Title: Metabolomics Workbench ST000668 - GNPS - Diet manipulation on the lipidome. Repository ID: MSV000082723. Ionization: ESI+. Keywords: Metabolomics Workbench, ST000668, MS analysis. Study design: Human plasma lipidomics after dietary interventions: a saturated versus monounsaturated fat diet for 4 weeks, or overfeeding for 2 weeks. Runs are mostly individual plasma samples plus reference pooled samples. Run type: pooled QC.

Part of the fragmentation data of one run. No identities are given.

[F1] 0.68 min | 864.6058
over 33%: 616.459, 453.166 | 8 to 33%: 599.435 | up to 8%: 233.174, 175.132

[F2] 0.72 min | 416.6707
over 33%: 120.089, 119.086 | 8 to 33%: 135.080 | up to 8%: 136.083

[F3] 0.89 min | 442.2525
over 33%: 442.257, 119.085 | 8 to 33%: 397.199, 263.126, 163.074, 135.080 | up to 8%: 343.220, 343.131, 247.133, 217.122, 207.100, 133.065

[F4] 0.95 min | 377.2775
over 33%: 292.982, 59.063 | 8 to 33%: 377.274, 335.035, 274.971, 250.974

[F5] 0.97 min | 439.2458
over 33%: 430.258, 251.127, 133.064 | 8 to 33%: 413.192, 385.305, 385.201, 119.085 | up to 8%: 377.269, 377.189, 377.084, 335.032, 292.988, 279.123

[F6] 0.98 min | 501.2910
over 33%: 444.254, 439.199, 399.196 | 8 to 33%: 501.294, 430.260, 427.211, 343.129, 251.127, 59.062 | up to 8%: 441.126, 439.146, 385.197, 335.026, 287.069, 279.123, 119.085

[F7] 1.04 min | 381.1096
over 33%: 365.135 | 8 to 33%: 381.112, 163.074 | up to 8%: 365.276, 365.216

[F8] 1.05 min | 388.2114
over 33%: 365.134 | 8 to 33%: 388.212, 381.104, 315.136, 163.073 | up to 8%: 371.201, 343.230, 175.016

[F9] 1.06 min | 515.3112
over 33%: 515.308, 484.382, 467.366, 449.362, 431.352, 414.238, 403.354, 397.199, 365.134, 327.199, 263.128, 59.062 | 8 to 33%: 484.303, 414.264, 413.341, 389.336, 388.279, 388.212, 381.115, 371.201, 315.138, 247.129

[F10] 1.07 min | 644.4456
over 33%: 515.308, 484.384, 230.246 | 8 to 33%: 644.438, 515.365, 484.298, 467.368, 449.361, 431.350, 414.233, 413.338, 403.358, 397.199, 388.210, 381.106, 371.197, 365.137, 327.201, 263.127 | up to 8%: 389.335

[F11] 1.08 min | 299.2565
over 33%: 230.247 | 8 to 33%: 299.256, 130.938 | up to 8%: 212.237, 187.003

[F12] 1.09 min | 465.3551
over 33%: 321.240, 230.248 | 8 to 33%: 299.257 | up to 8%: 321.268
